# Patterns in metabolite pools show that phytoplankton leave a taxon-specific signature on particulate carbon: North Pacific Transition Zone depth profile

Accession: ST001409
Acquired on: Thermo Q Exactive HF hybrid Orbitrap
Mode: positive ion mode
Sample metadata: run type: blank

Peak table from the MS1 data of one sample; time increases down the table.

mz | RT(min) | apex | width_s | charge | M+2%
305.174 | 1.89 | 4.3e4 | 8 | - | -
209.118 | 1.89 | 4.0e4 | 7 | - | -
137.096 | 1.89 | 3.7e4 | 10 | - | -
177.102 | 1.89 | 3.5e4 | 8 | - | -
115.051 | 1.89 | 3.5e4 | 26 | - | -
203.129 | 1.89 | 3.5e4 | 7 | - | -
188.128 | 1.89 | 3.5e4 | 6 | - | -
252.117 | 1.91 | 1.5e5 | 6 | - | -
490.374 | 1.91 | 9.6e4 | 8 | - | -
134.090 | 1.91 | 6.6e4 | 4 | - | -
283.283 | 1.91 | 5.7e4 | 51 | - | -
169.122 | 1.91 | 5.3e4 | 16 | - | -
212.165 | 1.91 | 5.1e4 | 7 | - | -
301.176 | 1.91 | 4.6e4 | 9 | - | -
137.006 | 1.91 | 4.5e4 | 4 | - | -
272.186 | 1.91 | 3.8e4 | 7 | - | -
244.154 | 1.91 | 3.7e4 | 11 | - | -
153.139 | 1.91 | 3.7e4 | 31 | - | -
381.239 | 1.91 | 3.5e4 | 15 | - | -
242.285 | 1.91 | 3.3e4 | 7 | - | -
158.118 | 1.92 | 5.8e4 | 9 | - | -
162.037 | 1.92 | 5.0e4 | 4 | - | -
224.086 | 1.92 | 4.4e4 | 5 | - | -
227.128 | 1.92 | 3.6e4 | 4 | - | -
213.113 | 1.92 | 3.4e4 | 9 | - | -
382.201 | 1.92 | 3.4e4 | 11 | - | -
191.031 | 1.94 | 2.0e5 | 5 | - | -
327.201 | 1.94 | 6.1e4 | 5 | - | -
279.171 | 1.96 | 7.9e4 | 11 | - | -
147.978 | 1.96 | 4.7e4 | 39 | - | -
496.340 | 1.96 | 4.1e4 | 5 | - | -
447.161 | 1.96 | 3.9e4 | 18 | - | -
445.667 | 1.96 | 3.8e4 | 18 | - | -
223.097 | 1.96 | 3.6e4 | 8 | - | -
100.051 | 1.96 | 3.2e4 | 9 | - | -
458.186 | 1.97 | 4.6e4 | 5 | - | -
253.148 | 1.99 | 4.5e4 | 4 | - | -
262.144 | 1.99 | 3.7e4 | 19 | - | -
456.274 | 1.99 | 3.7e4 | 7 | - | -
204.113 | 1.99 | 3.6e4 | 17 | - | -
174.103 | 1.99 | 3.6e4 | 19 | - | -
299.161 | 1.99 | 3.4e4 | 11 | - | -
283.175 | 2.00 | 2.3e5 | 6 | - | -
230.140 | 2.00 | 1.3e5 | 440 | - | -
339.621 | 2.00 | 1.0e5 | 31 | - | -
283.166 | 2.00 | 6.1e4 | 10 | - | -
177.077 | 2.00 | 3.8e4 | 20 | - | -
336.326 | 2.00 | 3.6e4 | 7 | - | -
226.108 | 2.00 | 3.3e4 | 25 | - | -
336.147 | 2.00 | 3.3e4 | 7 | - | -
152.107 | 2.00 | 3.2e4 | 26 | - | -
313.997 | 2.00 | 3.2e4 | 19 | - | -
245.186 | 2.02 | 1.6e5 | 9 | - | -
192.160 | 2.02 | 1.4e5 | 6 | - | -
219.143 | 2.02 | 7.2e4 | 7 | - | -
185.117 | 2.02 | 7.0e4 | 9 | - | -
143.107 | 2.02 | 7.0e4 | 6 | - | -
174.149 | 2.02 | 5.3e4 | 5 | - | -
125.096 | 2.02 | 4.6e4 | 15 | - | -
277.199 | 2.02 | 4.1e4 | 25 | - | -
279.159 | 2.02 | 3.6e4 | 7 | - | -
215.129 | 2.02 | 3.5e4 | 9 | - | -
135.081 | 2.02 | 3.4e4 | 7 | - | -
128.954 | 2.02 | 3.1e4 | 9 | - | -
167.107 | 2.03 | 1.2e5 | 7 | - | -
305.244 | 2.03 | 1.2e5 | 6 | - | -
198.186 | 2.03 | 1.1e5 | 6 | - | -
166.134 | 2.03 | 1.1e5 | 8 | - | -
301.115 | 2.03 | 1.0e5 | 6 | - | -
180.175 | 2.03 | 6.9e4 | 6 | - | -
151.092 | 2.03 | 5.5e4 | 4 | - | -
318.170 | 2.03 | 5.5e4 | 25 | - | -
373.094 | 2.03 | 5.2e4 | 22 | - | -
156.138 | 2.03 | 4.2e4 | 19 | - | -
315.044 | 2.03 | 3.5e4 | 24 | - | -
163.123 | 2.03 | 3.4e4 | 6 | - | -
121.101 | 2.03 | 3.4e4 | 4 | - | -
388.197 | 2.03 | 3.1e4 | 18 | - | -
134.064 | 2.05 | 1.2e5 | 7 | - | -
180.102 | 2.05 | 7.8e4 | 12 | - | -
297.050 | 2.05 | 6.4e4 | 22 | - | -
182.129 | 2.05 | 4.2e4 | 31 | - | -
460.202 | 2.05 | 4.2e4 | 6 | - | -
212.033 | 2.05 | 4.1e4 | 20 | - | -
218.129 | 2.05 | 4.1e4 | 10 | - | -
343.296 | 2.06 | 7.7e4 | 7 | - | -
398.265 | 2.06 | 3.4e4 | 13 | - | -
600.330 | 2.06 | 3.4e4 | 5 | - | -
208.155 | 2.06 | 3.4e4 | 7 | - | -
140.107 | 2.06 | 3.2e4 | 6 | - | -
187.079 | 2.08 | 6.1e4 | 5 | - | -
183.113 | 2.08 | 5.7e4 | 43 | - | -
296.141 | 2.08 | 5.0e4 | 5 | - | -
556.385 | 2.08 | 4.3e4 | 10 | - | -
312.910 | 2.08 | 4.2e4 | 22 | - | -
264.160 | 2.08 | 4.1e4 | 9 | - | -
199.049 | 2.08 | 3.9e4 | 10 | - | -
244.264 | 2.09 | 3.7e4 | 12 | - | -
152.128 | 2.12 | 1.2e5 | 6 | - | -
453.344 | 2.12 | 8.4e4 | 9 | - | -
117.103 | 2.12 | 6.9e4 | 11 | - | -
458.883 | 2.12 | 5.4e4 | 51 | - | -
256.059 | 2.12 | 4.2e4 | 15 | - | -
530.333 | 2.14 | 2.1e5 | 6 | 1 | -
326.844 | 2.14 | 1.6e5 | 106 | - | -
160.133 | 2.14 | 9.8e4 | 5 | - | -
177.113 | 2.14 | 6.9e4 | 36 | - | -
456.885 | 2.14 | 6.2e4 | 96 | - | -
368.822 | 2.14 | 5.9e4 | 33 | - | -
339.921 | 2.14 | 5.1e4 | 19 | - | -
155.118 | 2.14 | 5.1e4 | 33 | - | -
265.155 | 2.14 | 5.1e4 | 11 | - | -
219.124 | 2.14 | 4.7e4 | 39 | - | -
263.142 | 2.14 | 4.6e4 | 7 | - | -
234.912 | 2.14 | 4.6e4 | 104 | - | -
342.264 | 2.14 | 4.5e4 | 4 | - | -
285.030 | 2.14 | 4.2e4 | 17 | - | -
126.086 | 2.14 | 3.8e4 | 9 | - | -
356.938 | 2.14 | 3.6e4 | 5 | - | -
206.129 | 2.14 | 3.5e4 | 11 | - | -
186.113 | 2.15 | 1.5e5 | 6 | - | -
192.888 | 2.15 | 1.4e5 | 109 | - | -
302.196 | 2.15 | 1.1e5 | 7 | - | -
145.076 | 2.15 | 6.7e4 | 15 | - | -
132.965 | 2.15 | 6.0e4 | 46 | - | -
89.060 | 2.15 | 5.6e4 | 5 | - | -
253.191 | 2.15 | 4.8e4 | 7 | - | -
238.915 | 2.15 | 4.5e4 | 113 | - | -
163.087 | 2.15 | 4.5e4 | 40 | - | -
318.191 | 2.15 | 3.9e4 | 8 | - | -
166.117 | 2.15 | 3.3e4 | 13 | - | -
227.525 | 2.15 | 3.1e4 | 7 | - | -
149.060 | 2.17 | 3.7e4 | 10 | - | -
154.086 | 2.17 | 3.2e4 | 16 | - | -
275.233 | 2.19 | 8.6e4 | 5 | - | -
155.107 | 2.19 | 7.9e4 | 12 | - | -
488.844 | 2.19 | 4.7e4 | 21 | - | -
405.200 | 2.19 | 4.5e4 | 27 | - | -
129.070 | 2.19 | 3.8e4 | 5 | - | -
178.117 | 2.20 | 2.3e5 | 6 | - | -
195.143 | 2.20 | 2.1e5 | 6 | - | -
231.170 | 2.20 | 2.0e5 | 8 | - | -
147.080 | 2.20 | 1.4e5 | 11 | - | -
246.170 | 2.20 | 1.3e5 | 10 | - | -
137.096 | 2.20 | 1.2e5 | 10 | - | -
141.066 | 2.20 | 9.7e4 | 23 | - | -
272.970 | 2.20 | 5.5e4 | 22 | - | -
288.144 | 2.20 | 5.3e4 | 38 | - | -
302.207 | 2.20 | 4.3e4 | 11 | - | -
127.076 | 2.20 | 4.3e4 | 7 | - | -
218.139 | 2.22 | 1.6e5 | 11 | - | -
316.176 | 2.22 | 5.0e4 | 26 | - | -
172.097 | 2.22 | 5.0e4 | 18 | - | -
280.169 | 2.22 | 4.3e4 | 5 | - | -
216.087 | 2.22 | 3.5e4 | 7 | - | -
240.171 | 2.22 | 3.4e4 | 8 | - | -
418.280 | 2.23 | 1.4e5 | 6 | - | -
279.165 | 2.23 | 1.2e5 | 5 | - | -
170.093 | 2.23 | 1.2e5 | 7 | - | -
594.364 | 2.23 | 8.5e4 | 5 | - | -
262.165 | 2.23 | 6.7e4 | 14 | - | -
552.294 | 2.23 | 6.2e4 | 4 | - | -
136.076 | 2.23 | 4.8e4 | 93 | - | -
262.144 | 2.23 | 4.5e4 | 7 | - | -
133.076 | 2.23 | 3.2e4 | 6 | - | -
204.088 | 2.25 | 2.2e5 | 5 | - | -
373.245 | 2.25 | 4.1e4 | 5 | - | -
139.087 | 2.26 | 2.3e5 | 22 | - | -
187.144 | 2.26 | 2.2e5 | 5 | - | -
239.175 | 2.26 | 2.1e5 | 6 | - | -
216.160 | 2.26 | 2.1e5 | 4 | - | -
89.060 | 2.26 | 1.9e5 | 3 | - | -
170.118 | 2.26 | 1.7e5 | 5 | - | -
95.086 | 2.26 | 1.4e5 | 8 | - | -
245.139 | 2.26 | 1.3e5 | 4 | - | -
612.375 | 2.26 | 1.3e5 | 6 | - | -
148.087 | 2.26 | 1.3e5 | 39 | - | -
316.285 | 2.26 | 1.3e5 | 4 | - | -
164.082 | 2.26 | 1.1e5 | 20 | - | -
137.071 | 2.26 | 1.1e5 | 30 | - | -
259.255 | 2.26 | 1.1e5 | 9 | - | -
105.070 | 2.26 | 1.1e5 | 9 | - | -
217.155 | 2.26 | 1.1e5 | 5 | - | -
181.108 | 2.26 | 9.9e4 | 27 | - | -
123.081 | 2.26 | 9.3e4 | 15 | - | -
596.380 | 2.26 | 8.9e4 | 4 | - | -
286.128 | 2.26 | 8.7e4 | 6 | - | -
384.187 | 2.26 | 8.1e4 | 4 | - | -
176.082 | 2.26 | 8.0e4 | 13 | - | -
610.359 | 2.26 | 8.0e4 | 6 | - | -
141.102 | 2.26 | 8.0e4 | 13 | - | -
201.113 | 2.26 | 7.9e4 | 8 | - | -
231.124 | 2.26 | 7.7e4 | 38 | - | -
295.166 | 2.26 | 7.3e4 | 4 | - | -
205.109 | 2.26 | 7.3e4 | 27 | - | -
97.065 | 2.26 | 7.2e4 | 16 | - | -
135.081 | 2.26 | 6.6e4 | 11 | - | -
149.071 | 2.26 | 6.1e4 | 16 | - | -
128.107 | 2.26 | 6.0e4 | 16 | - | -
260.150 | 2.26 | 5.6e4 | 29 | - | -
109.065 | 2.26 | 5.5e4 | 43 | - | -
242.139 | 2.26 | 5.1e4 | 5 | - | -
216.124 | 2.26 | 5.0e4 | 190 | - | -
211.108 | 2.26 | 5.0e4 | 87 | - | -
194.093 | 2.26 | 4.7e4 | 49 | - | -
199.097 | 2.26 | 4.5e4 | 7 | - | -
174.103 | 2.26 | 3.8e4 | 8 | - | -
284.197 | 2.28 | 2.3e5 | 5 | - | -
167.093 | 2.28 | 2.1e5 | 11 | - | -
152.082 | 2.28 | 2.0e5 | 135 | - | -
211.144 | 2.28 | 2.0e5 | 4 | - | -
110.060 | 2.28 | 2.0e5 | 10 | - | -
163.098 | 2.28 | 2.0e5 | 14 | - | -
300.192 | 2.28 | 1.8e5 | 4 | - | -
420.296 | 2.28 | 1.7e5 | 4 | - | -
190.072 | 2.28 | 1.6e5 | 9 | - | -
510.195 | 2.28 | 1.5e5 | 4 | - | -
84.045 | 2.28 | 1.5e5 | 8 | - | -
154.098 | 2.28 | 1.4e5 | 17 | - | -
164.107 | 2.28 | 1.2e5 | 13 | - | -
202.144 | 2.28 | 1.2e5 | 3 | - | -
196.145 | 2.28 | 1.1e5 | 4 | - | -
191.093 | 2.28 | 1.1e5 | 6 | - | -
204.124 | 2.28 | 1.1e5 | 5 | - | -
203.139 | 2.28 | 1.1e5 | 9 | - | -
166.109 | 2.28 | 1.0e5 | 6 | - | -
189.113 | 2.28 | 9.8e4 | 132 | - | -
156.102 | 2.28 | 9.7e4 | 5 | - | -
237.123 | 2.28 | 9.6e4 | 5 | - | -
232.119 | 2.28 | 9.4e4 | 7 | - | -
187.108 | 2.28 | 9.3e4 | 18 | - | -
173.129 | 2.28 | 9.3e4 | 3 | - | -
166.086 | 2.28 | 9.1e4 | 8 | - | -
282.170 | 2.28 | 8.8e4 | 8 | - | -
120.081 | 2.28 | 8.6e4 | 10 | - | -
626.354 | 2.28 | 8.6e4 | 6 | - | -
137.082 | 2.28 | 8.6e4 | 20 | - | -
210.113 | 2.28 | 7.8e4 | 9 | - | -
90.056 | 2.28 | 7.6e4 | 8 | - | -
134.071 | 2.28 | 7.5e4 | 97 | - | -
188.128 | 2.28 | 6.8e4 | 21 | - | -
187.097 | 2.28 | 6.8e4 | 6 | - | -
182.093 | 2.28 | 6.4e4 | 35 | - | -
246.134 | 2.28 | 6.4e4 | 63 | - | -
82.066 | 2.28 | 6.3e4 | 49 | - | -
144.102 | 2.28 | 6.3e4 | 42 | - | -
192.113 | 2.28 | 6.0e4 | 130 | - | -
226.108 | 2.28 | 5.9e4 | 13 | - | -
145.097 | 2.28 | 5.7e4 | 19 | - | -
258.170 | 2.28 | 5.7e4 | 4 | - | -
230.103 | 2.28 | 5.6e4 | 6 | - | -
272.150 | 2.28 | 5.5e4 | 38 | - | -
170.129 | 2.28 | 5.4e4 | 62 | - | -
152.071 | 2.28 | 5.3e4 | 94 | - | -
208.108 | 2.28 | 5.2e4 | 29 | - | -
206.140 | 2.28 | 5.0e4 | 8 | - | -
242.284 | 2.28 | 4.9e4 | 6 | - | -
156.138 | 2.28 | 4.9e4 | 15 | - | -
138.091 | 2.28 | 4.5e4 | 48 | - | -
244.155 | 2.28 | 4.5e4 | 5 | - | -
299.161 | 2.28 | 4.4e4 | 4 | - | -
93.045 | 2.28 | 4.1e4 | 5 | - | -
140.071 | 2.28 | 3.5e4 | 15 | - | -
142.098 | 2.29 | 1.6e5 | 7 | - | -
380.174 | 2.29 | 1.3e5 | 7 | - | -
142.086 | 2.29 | 1.2e5 | 74 | - | -
394.190 | 2.29 | 1.1e5 | 6 | - | -
187.004 | 2.29 | 9.6e4 | 17 | - | -
84.058 | 2.29 | 8.4e4 | 132 | - | -
84.056 | 2.29 | 7.1e4 | 19 | - | -
182.129 | 2.29 | 6.7e4 | 6 | - | -
179.093 | 2.29 | 6.6e4 | 54 | - | -
402.213 | 2.29 | 6.4e4 | 4 | - | -
229.118 | 2.29 | 6.1e4 | 38 | - | -
244.119 | 2.29 | 5.7e4 | 43 | - | -
154.080 | 2.29 | 5.5e4 | 10 | - | -
96.058 | 2.29 | 5.5e4 | 26 | - | -
225.123 | 2.29 | 5.3e4 | 12 | - | -
414.212 | 2.29 | 5.0e4 | 4 | - | -
198.113 | 2.29 | 4.9e4 | 23 | - | -
189.002 | 2.29 | 4.9e4 | 5 | - | -
159.113 | 2.29 | 4.4e4 | 7 | - | -
106.066 | 2.29 | 4.3e4 | 71 | - | -
223.096 | 2.29 | 3.5e4 | 7 | - | -
298.097 | 2.31 | 1.8e5 | 8 | - | -
111.067 | 2.31 | 1.6e5 | 12 | - | -
149.082 | 2.31 | 1.6e5 | 54 | - | -
153.077 | 2.31 | 1.2e5 | 122 | - | -
198.124 | 2.31 | 1.2e5 | 10 | - | -
85.040 | 2.31 | 8.2e4 | 18 | - | -
234.099 | 2.31 | 8.1e4 | 13 | - | -
256.300 | 2.31 | 7.4e4 | 16 | - | -
314.181 | 2.31 | 7.3e4 | 4 | - | -
156.991 | 2.31 | 6.6e4 | 30 | - | -
329.280 | 2.31 | 6.1e4 | 22 | - | -
312.193 | 2.31 | 5.9e4 | 4 | - | -
209.013 | 2.31 | 5.7e4 | 13 | - | -
177.077 | 2.31 | 5.0e4 | 16 | - | -
211.300 | 2.31 | 4.7e4 | 30 | - | -
122.060 | 2.31 | 4.7e4 | 255 | - | -
169.109 | 2.31 | 4.4e4 | 18 | - | -
158.081 | 2.31 | 4.3e4 | 34 | - | -
283.283 | 2.31 | 4.1e4 | 7 | - | -
114.055 | 2.31 | 3.5e4 | 12 | - | -
132.138 | 2.31 | 3.3e4 | 18 | - | -
284.149 | 2.32 | 2.2e5 | 9 | - | -
315.158 | 2.32 | 1.0e5 | 13 | - | -
135.067 | 2.32 | 9.3e4 | 14 | - | -
165.077 | 2.32 | 6.8e4 | 10 | - | -
261.160 | 2.32 | 5.3e4 | 12 | - | -
91.095 | 2.32 | 4.7e4 | 115 | - | -
180.982 | 2.32 | 3.2e4 | 9 | - | -
152.047 | 2.34 | 6.2e4 | 112 | - | -
105.066 | 2.34 | 5.4e4 | 66 | - | -
578.274 | 2.34 | 5.2e4 | 27 | - | -
164.093 | 2.34 | 4.6e4 | 14 | - | -
280.121 | 2.34 | 4.5e4 | 25 | - | -
243.134 | 2.34 | 3.7e4 | 5 | - | -
192.088 | 2.34 | 3.5e4 | 6 | - | -
277.199 | 2.34 | 3.3e4 | 8 | - | -
213.094 | 2.36 | 2.1e5 | 15 | - | -
422.184 | 2.36 | 8.0e4 | 15 | - | -
373.094 | 2.36 | 6.8e4 | 8 | - | -
143.154 | 2.36 | 6.1e4 | 91 | - | -
372.202 | 2.36 | 5.8e4 | 9 | - | -
197.128 | 2.36 | 5.1e4 | 23 | - | -
279.159 | 2.36 | 4.3e4 | 8 | - | -
275.144 | 2.36 | 4.1e4 | 11 | - | -
63.058 | 2.36 | 3.9e4 | 8 | - | -
285.030 | 2.36 | 3.6e4 | 9 | - | -
92.071 | 2.36 | 3.5e4 | 6 | - | -
329.134 | 2.37 | 1.4e5 | 10 | - | -
274.151 | 2.37 | 8.2e4 | 13 | - | -
147.113 | 2.37 | 5.6e4 | 52 | - | -
259.105 | 2.37 | 5.2e4 | 10 | - | -
97.992 | 2.37 | 4.6e4 | 15 | - | -
148.039 | 2.37 | 4.1e4 | 11 | - | -
445.274 | 2.37 | 4.0e4 | 7 | - | -
199.181 | 2.37 | 3.9e4 | 101 | - | -
281.150 | 2.37 | 3.7e4 | 14 | - | -
313.143 | 2.37 | 3.3e4 | 6 | - | -
156.077 | 2.39 | 1.2e5 | 52 | - | -
149.931 | 2.39 | 5.9e4 | 115 | - | -
493.183 | 2.39 | 3.8e4 | 8 | - | -
166.050 | 2.39 | 3.7e4 | 6 | - | -
100.051 | 2.39 | 3.5e4 | 6 | - | -
339.621 | 2.40 | 1.9e5 | 179 | - | -
446.168 | 2.40 | 1.6e5 | 183 | - | -
256.059 | 2.40 | 7.3e4 | 52 | - | -
336.148 | 2.40 | 7.1e4 | 11 | - | -
180.045 | 2.40 | 6.7e4 | 17 | - | -
129.077 | 2.40 | 6.5e4 | 34 | - | -
60.082 | 2.40 | 4.9e4 | 64 | - | -
212.895 | 2.40 | 4.6e4 | 15 | - | -
227.524 | 2.40 | 3.7e4 | 17 | - | -
551.709 | 2.42 | 6.5e4 | 17 | - | -
134.118 | 2.42 | 5.5e4 | 91 | - | -
215.103 | 2.42 | 4.7e4 | 17 | - | -
199.049 | 2.42 | 3.9e4 | 19 | - | -
141.984 | 2.42 | 3.8e4 | 6 | - | -
100.059 | 2.42 | 3.7e4 | 12 | - | -
127.106 | 2.42 | 3.7e4 | 7 | - | -
189.961 | 2.42 | 3.4e4 | 12 | - | -
116.119 | 2.43 | 1.9e5 | 170 | - | -
147.931 | 2.43 | 6.0e4 | 168 | - | -
456.156 | 2.43 | 5.8e4 | 14 | - | -
214.108 | 2.43 | 4.8e4 | 14 | - | -
62.982 | 2.43 | 4.2e4 | 38 | - | -
73.077 | 2.43 | 3.7e4 | 5 | - | -
323.175 | 2.46 | 9.4e4 | 18 | - | -
656.755 | 2.46 | 6.6e4 | 16 | - | -
327.337 | 2.49 | 5.0e4 | 12 | - | -
291.069 | 2.49 | 3.7e4 | 5 | - | -
212.033 | 2.51 | 7.8e4 | 42 | - | -
382.201 | 2.51 | 7.3e4 | 13 | - | -
467.147 | 2.51 | 7.1e4 | 32 | - | -
461.139 | 2.51 | 5.7e4 | 174 | - | -
323.269 | 2.51 | 4.6e4 | 11 | - | -
153.139 | 2.51 | 4.5e4 | 129 | - | -
383.400 | 2.52 | 9.9e4 | 14 | - | -
166.975 | 2.52 | 3.9e4 | 40 | - | -
182.165 | 2.52 | 3.8e4 | 24 | - | -
68.050 | 2.52 | 3.7e4 | 6 | - | -
302.139 | 2.52 | 3.3e4 | 12 | - | -
274.165 | 2.52 | 3.2e4 | 11 | - | -
384.979 | 2.54 | 1.8e5 | 12 | - | -
239.944 | 2.54 | 1.5e5 | 7 | - | -
285.181 | 2.54 | 1.3e5 | 14 | - | -
381.238 | 2.54 | 9.8e4 | 10 | - | -
386.977 | 2.54 | 9.3e4 | 10 | - | -
427.026 | 2.54 | 8.7e4 | 7 | - | -
128.954 | 2.54 | 7.3e4 | 54 | - | -
403.026 | 2.54 | 7.3e4 | 9 | - | -
369.135 | 2.54 | 4.4e4 | 4 | - | -
341.919 | 2.54 | 4.3e4 | 13 | - | -
400.992 | 2.55 | 2.1e5 | 10 | - | -
237.946 | 2.55 | 1.6e5 | 8 | - | -
324.077 | 2.55 | 1.2e5 | 10 | - | -
359.966 | 2.55 | 9.5e4 | 9 | - | -
339.921 | 2.55 | 8.7e4 | 13 | - | -
